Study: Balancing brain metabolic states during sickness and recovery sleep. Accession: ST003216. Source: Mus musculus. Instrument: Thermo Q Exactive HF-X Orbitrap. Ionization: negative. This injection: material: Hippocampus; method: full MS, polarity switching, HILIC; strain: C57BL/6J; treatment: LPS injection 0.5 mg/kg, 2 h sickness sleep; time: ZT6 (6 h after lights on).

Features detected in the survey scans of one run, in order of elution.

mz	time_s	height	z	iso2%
664.7601	951	1.2e6	-	-
499.8277	951	9.7e5	-	-
700.0814	951	3.5e5	-	-
468.8405	951	3.2e5	-	-
426.8490	952	3.2e6	-	-
446.8455	952	2.5e6	-	-
479.8313	952	2.4e6	1	-
96.9695	952	2.1e6	-	-
638.7783	952	1.2e6	-	-
552.8100	952	1.2e6	-	-
691.7606	952	1.1e6	1	-
521.8226	952	1.1e6	-	-
700.7609	952	8.1e5	-	-
532.8136	952	6.1e5	-	-
647.4389	952	5.1e5	-	-
642.7781	952	4.9e5	-	-
770.7247	952	4.4e5	-	-
753.4037	952	3.9e5	-	-
643.4486	952	3.7e5	-	-
145.9833	953	2.0e6	-	-
605.7924	953	1.0e6	-	-
744.7427	953	9.7e5	-	-
711.7568	953	9.3e5	-	-
627.7874	953	6.6e5	-	-
764.7387	953	6.1e5	-	-
731.4131	953	3.5e5	-	-
121.0294	954	4.1e6	-	-
658.7750	954	1.0e6	-	-
797.7256	954	5.8e5	-	-
78.9590	955	3.2e6	-	-
94.9902	955	2.6e6	-	-
665.4391	955	6.7e5	-	-
736.0826	955	6.2e5	-	-
771.4040	955	5.7e5	-	-
100.9780	955	3.4e5	-	-
626.1278	955	3.3e5	-	-
754.4177	955	3.2e5	-	-
138.0195	956	3.5e6	-	-
162.9763	956	9.3e5	-	-
696.7703	956	6.3e5	-	-
100.9934	956	5.3e5	-	-
860.0473	956	5.1e5	-	-
784.7348	956	4.5e5	-	-
427.3508	956	3.6e5	2	-
393.8632	958	3.4e6	-	-
824.7260	958	3.0e6	1	-
324.8846	958	2.8e6	-	-
430.8488	958	2.3e6	-	-
124.0014	958	1.8e6	-	-
162.9564	958	1.2e6	-	-
162.9559	958	1.1e6	-	-
844.7218	958	8.4e5	-	-
732.0924	958	8.4e5	-	-
678.7702	958	7.1e5	-	-
102.9897	958	7.1e5	-	-
342.8951	958	7.0e5	-	-
749.4133	958	7.0e5	-	-
302.9026	958	6.5e5	-	-
378.8857	958	6.1e5	-	-
714.0914	958	6.1e5	-	-
648.1183	958	5.6e5	-	-
188.9341	958	5.3e5	-	-
817.7214	958	5.0e5	-	-
100.9834	958	4.9e5	-	-
560.3158	958	4.4e5	2	-
772.2450	958	4.0e5	-	-
873.3776	958	3.2e5	-	-
91.0220	959	4.7e6	-	-
115.0763	959	4.5e6	-	-
93.0345	959	3.9e6	-	-
718.7615	959	3.5e6	1	-
665.7791	959	3.2e6	1	-
364.8770	959	3.0e6	-	-
685.7754	959	2.8e6	1	-
73.0294	959	2.4e6	-	-
738.7579	959	2.1e6	1	-
314.8998	959	1.9e6	-	-
484.8500	959	1.7e6	-	-
453.8498	959	1.7e6	-	-
470.8413	959	1.6e6	-	-
771.7436	959	1.5e6	-	-
930.6905	959	1.4e6	-	-
356.9038	959	1.4e6	-	-
280.9207	959	1.3e6	-	-
654.7882	959	1.0e6	-	-
791.7397	959	1.0e6	-	-
683.4397	959	9.9e5	-	-
754.0831	959	7.4e5	-	-
295.4051	959	7.4e5	-	-
877.7084	959	6.1e5	-	-
580.3122	959	6.0e5	2	-
630.1177	959	5.6e5	-	-
100.0015	959	5.1e5	-	-
838.0565	959	5.0e5	-	-
739.2589	959	4.9e5	2	-
802.7363	959	4.8e5	-	-
100.2180	959	4.5e5	-	-
719.2631	959	4.3e5	2	-
234.9170	959	4.2e5	-	-
386.8590	959	4.0e5	-	-
806.7257	959	3.9e5	-	-
150.9623	959	3.8e5	-	-
686.2765	959	3.8e5	2	-
895.3685	959	3.5e5	-	-
855.3777	959	3.5e5	-	-
897.7047	959	3.5e5	-	-
707.7698	959	3.5e5	-	-
145.9834	960	3.9e6	-	-
546.8247	960	3.3e6	1	-
559.8142	960	3.0e6	-	-
298.9053	960	2.6e6	-	-
340.8811	960	2.2e6	-	-
348.3872	960	1.5e6	2	-
368.3834	960	1.4e6	2	-
536.8133	960	1.3e6	-	-
526.8282	960	1.2e6	-	-
190.9548	960	8.8e5	-	-
287.8991	960	8.2e5	-	-
789.4050	960	6.7e5	-	-
256.9267	960	5.9e5	-	-
204.9705	960	5.7e5	-	-
613.2982	960	5.6e5	2	-
73.7268	960	4.9e5	-	-
83.7249	960	4.9e5	-	-
84.9906	960	4.3e5	-	-
633.2944	960	4.2e5	2	-
83.7257	960	4.1e5	-	-
420.8641	960	3.9e5	-	-
73.7274	960	3.7e5	-	-
404.8694	960	3.6e5	-	-
594.7958	960	3.4e5	-	-
310.9347	960	3.3e5	-	-
202.9525	961	2.8e6	-	-
632.7930	961	2.2e6	1	-
320.8853	961	1.3e6	-	-
246.9422	961	9.4e5	-	-
250.9395	961	8.9e5	-	-
767.4136	961	7.9e5	-	-
666.2807	961	4.4e5	2	-
100.2191	961	3.9e5	-	-
270.9422	961	3.5e5	-	-
93.0345	962	3.7e6	-	-
579.8107	962	3.0e6	-	-
401.3693	962	1.2e6	-	-
228.9573	962	1.1e6	-	-
228.9256	962	8.6e5	-	-
188.9445	962	4.8e5	-	-
296.9189	962	4.2e5	-	-
236.9310	963	3.8e6	-	-
162.9568	963	7.6e5	-	-
228.9264	963	4.9e5	-	-
182.9311	964	2.1e6	-	-
587.7978	964	8.3e5	-	-
673.7659	964	7.1e5	-	-
640.7803	964	5.8e5	-	-
779.7310	964	5.7e5	-	-
188.9344	964	5.1e5	-	-
100.9830	964	4.8e5	-	-
408.8546	965	3.0e6	-	-
355.8726	965	2.7e6	-	-
375.8687	965	2.1e6	-	-
522.8059	965	1.5e6	-	-
487.8183	965	9.3e5	-	-
562.7986	965	7.9e5	-	-
461.8371	965	7.4e5	-	-
620.7837	965	6.9e5	-	-
567.8016	965	6.9e5	-	-
693.7622	965	6.8e5	-	-
434.8362	965	6.7e5	-	-
726.7486	965	5.8e5	-	-
593.7830	965	5.7e5	-	-
560.7970	965	5.5e5	-	-
840.6995	965	5.0e5	-	-
681.7525	965	4.8e5	-	-
409.3564	965	4.3e5	-	-
699.7473	965	4.2e5	-	-
646.7654	965	4.0e5	-	-
302.8903	965	3.6e5	-	-
198.9427	965	3.2e5	-	-
456.8342	966	2.4e6	-	-
94.9903	966	2.3e6	-	-
139.9754	966	2.2e6	-	-
628.7705	966	1.2e6	-	-
401.8503	966	8.3e5	-	-
734.7358	966	7.9e5	-	-
454.8325	966	6.7e5	-	-
383.8558	966	6.5e5	-	-
381.8540	966	6.1e5	-	-
500.8239	966	5.3e5	-	-
595.7846	966	5.0e5	-	-
469.8234	966	4.5e5	-	-
143.1076	968	3.2e6	-	-
156.9518	968	1.5e6	-	-
363.8596	968	1.1e6	-	-
288.8954	968	9.6e5	-	-
538.7800	968	9.4e5	-	-
424.8287	968	8.5e5	-	-
284.8981	968	7.6e5	-	-
446.8229	968	6.9e5	-	-
644.7448	968	6.2e5	-	-
486.8153	968	4.4e5	-	-
552.7878	968	4.1e5	-	-
578.7727	968	3.7e5	-	-
516.7978	968	3.5e5	-	-
72.9696	969	3.8e6	-	-
366.8437	969	3.4e6	-	-
432.8155	969	3.2e6	-	-
274.8869	969	1.9e6	-	-
472.8081	969	1.1e6	-	-
340.8584	969	8.6e5	-	-
380.8510	969	7.3e5	-	-
554.7539	969	6.3e5	-	-
180.9321	969	5.4e5	-	-
314.8794	969	4.9e5	-	-
368.8419	969	4.8e5	-	-
434.8134	969	4.3e5	-	-
266.9136	969	4.1e5	-	-
174.9517	969	3.4e5	-	-
200.9418	970	2.6e6	-	-
448.7896	970	2.2e6	-	-
161.9573	970	1.1e6	-	-
488.7821	970	8.3e5	-	-
222.9237	970	6.1e5	-	-
396.8249	970	6.0e5	-	-
462.7969	970	3.3e5	-	-
382.8178	971	2.5e6	-	-
234.8944	971	2.2e6	-	-
464.7634	971	1.5e6	-	-
156.9518	971	1.5e6	-	-
134.0471	971	1.4e6	-	-
304.8694	971	1.1e6	-	-
244.9315	971	8.1e5	-	-
296.8947	971	6.7e5	-	-
504.7562	971	6.5e5	-	-
356.8325	971	5.6e5	-	-
586.7021	971	5.0e5	-	-
384.8158	971	4.3e5	-	-
466.7612	971	3.8e5	-	-
478.7706	971	3.7e5	-	-
342.8252	972	4.5e6	1	22
101.0607	972	4.0e6	-	-
398.7916	972	2.0e6	-	-
194.9078	972	1.4e6	-	-
290.8608	972	1.4e6	-	-
282.8874	972	7.4e5	-	-
400.7897	972	6.0e5	-	-
520.7301	972	5.3e5	-	-
482.7354	972	4.7e5	-	-
252.9049	972	4.6e5	-	-
404.8256	972	4.4e5	-	-
412.7991	972	4.3e5	-	-
602.6760	972	4.1e5	-	-
334.8507	972	3.7e5	-	-
238.8976	972	3.5e5	-	-
115.0763	973	4.7e6	-	-
94.9903	973	2.6e6	1	-
320.8433	973	2.1e6	-	-
480.7374	973	1.6e6	-	-
84.0090	973	1.6e6	-	-
420.7997	973	7.1e5	-	-
372.8064	973	6.3e5	-	-
428.7728	973	5.5e5	-	-
536.7041	973	5.0e5	-	-
322.8415	973	4.7e5	-	-
580.6942	973	3.9e5	-	-
618.6500	973	3.9e5	-	-
94.9805	974	5.0e6	-	-
358.7992	974	4.7e6	1	32
112.0515	974	3.2e6	-	-
414.7657	974	2.4e6	-	-
102.0559	974	1.1e6	-	-
416.7637	974	7.8e5	-	-
458.7556	974	5.4e5	-	-
552.6781	974	4.8e5	-	-
91.0220	975	4.9e6	-	-
177.9313	975	1.8e6	-	-
496.7114	975	1.7e6	-	-
134.0471	975	1.5e6	-	-
474.7293	975	8.5e5	-	-
498.7093	975	7.9e5	-	-
97.9837	975	6.6e5	-	-
596.6681	975	4.7e5	-	-
242.8949	975	4.2e5	-	-
636.6221	975	3.7e5	-	-
138.0195	977	3.7e6	-	-
250.8683	977	3.4e6	-	-
216.9157	977	2.4e6	-	-
512.6852	977	2.2e6	1	47
298.8613	977	2.1e6	-	-
156.9134	977	1.9e6	-	-
436.7734	977	1.8e6	-	-
306.8347	977	1.6e6	-	-
312.8687	977	1.5e6	-	-
254.8716	977	9.9e5	-	-
350.8245	977	9.7e5	-	-
398.8175	977	9.7e5	-	-
119.0015	977	9.4e5	-	-
74.9678	977	8.2e5	-	-
210.8818	977	6.9e5	-	-
240.8572	977	6.9e5	-	-
172.9258	977	6.5e5	-	-
438.7715	977	6.5e5	-	-
183.9652	977	5.9e5	-	-
536.7298	977	4.8e5	-	-
634.6240	977	4.1e5	-	-
360.8618	977	4.0e5	-	-
430.7395	978	2.6e6	1	39
388.7805	978	1.0e6	-	-
300.8594	978	4.6e5	-	-
568.6524	978	4.6e5	-	-
614.6401	978	3.9e5	-	-
252.8664	978	3.7e5	-	-
476.7271	978	3.6e5	-	-
488.7368	978	3.6e5	-	-
143.1076	979	3.1e6	-	-
138.9415	979	2.9e6	-	-
650.5983	979	4.3e5	-	-
160.9459	979	3.6e5	-	-
612.6419	980	5.8e5	-	-
84.0090	981	1.5e6	-	-
444.7469	983	5.9e5	-	-
526.6925	984	4.8e5	-	-
450.7809	984	4.0e5	-	-
564.6486	984	3.7e5	-	-
121.0294	986	3.9e6	-	-
134.0471	986	1.5e6	-	-
510.7186	986	3.4e5	-	-
138.0195	987	3.4e6	-	-
112.0515	987	2.9e6	-	-
89.0244	987	1.1e6	-	-
174.9529	988	4.6e5	-	-
502.7442	989	6.2e5	-	-
174.9521	989	5.5e5	-	-
78.9590	990	2.6e6	-	-
464.7879	990	1.2e6	-	-
290.8608	990	9.8e5	-	-
524.7258	990	3.5e5	-	-
426.8320	991	1.4e6	-	-
486.7701	991	6.9e5	-	-
174.9743	991	4.6e5	-	-
640.7526	991	3.4e5	-	-
448.8141	992	1.4e6	1	11
662.7348	992	3.9e5	-	-
684.7164	992	3.4e5	-	-
121.0293	993	3.8e6	-	-
143.1076	993	3.0e6	-	-
388.8763	993	1.6e6	1	-
234.8943	993	1.1e6	-	-
174.9519	993	7.0e5	-	-
602.7967	993	5.8e5	-	-
470.7960	993	3.6e5	-	-
296.8945	993	3.6e5	-	-
138.0195	995	3.6e6	-	-
87.0450	995	3.0e6	-	-
274.8867	995	5.0e5	-	-
624.7785	995	5.0e5	-	-
128.0352	996	4.7e6	-	-
646.7609	996	3.7e5	-	-
78.9590	997	3.1e6	-	-
112.0515	997	2.9e6	-	-
410.8582	997	1.5e6	1	8
89.0243	997	1.3e6	1	-
564.8404	997	1.0e6	-	-
174.9749	997	7.5e5	-	-
432.8401	997	6.9e5	-	-
174.9600	997	6.0e5	-	-
219.1752	998	3.0e6	-	-
84.0090	998	1.4e6	-	-
151.0399	998	1.2e6	-	-
218.9204	998	4.2e5	-	-
93.0345	999	4.2e6	-	-
101.0607	999	4.0e6	-	-
94.9902	999	2.4e6	-	-
73.0294	999	2.3e6	-	-
115.0763	1000	4.7e6	-	-
121.0294	1000	3.9e6	-	-
129.0920	1000	2.4e6	-	-
176.9606	1000	1.4e6	-	-
586.8225	1000	1.0e6	-	-
608.8047	1000	4.5e5	-	-
157.1232	1001	3.9e6	-	-
394.8842	1001	9.7e5	-	-
151.0399	1004	1.1e6	-	-
174.9371	1004	8.1e5	-	-
106.0409	1006	4.7e5	-	-
171.1390	1007	1.4e6	-	-
94.9902	1008	2.4e6	-	-
73.0294	1008	2.2e6	-	-
96.9694	1008	2.0e6	-	-
179.0558	1008	7.3e5	1	-
138.0195	1009	3.7e6	-	-
143.1076	1009	3.1e6	-	-
78.9590	1009	3.1e6	-	-
129.0919	1009	2.2e6	-	-
157.1232	1010	4.0e6	-	-
84.0090	1010	1.5e6	-	-
89.0243	1010	1.2e6	-	-
570.8484	1010	6.9e5	-	-
96.9695	1012	2.0e6	-	-
96.9695	1015	2.0e6	-	-
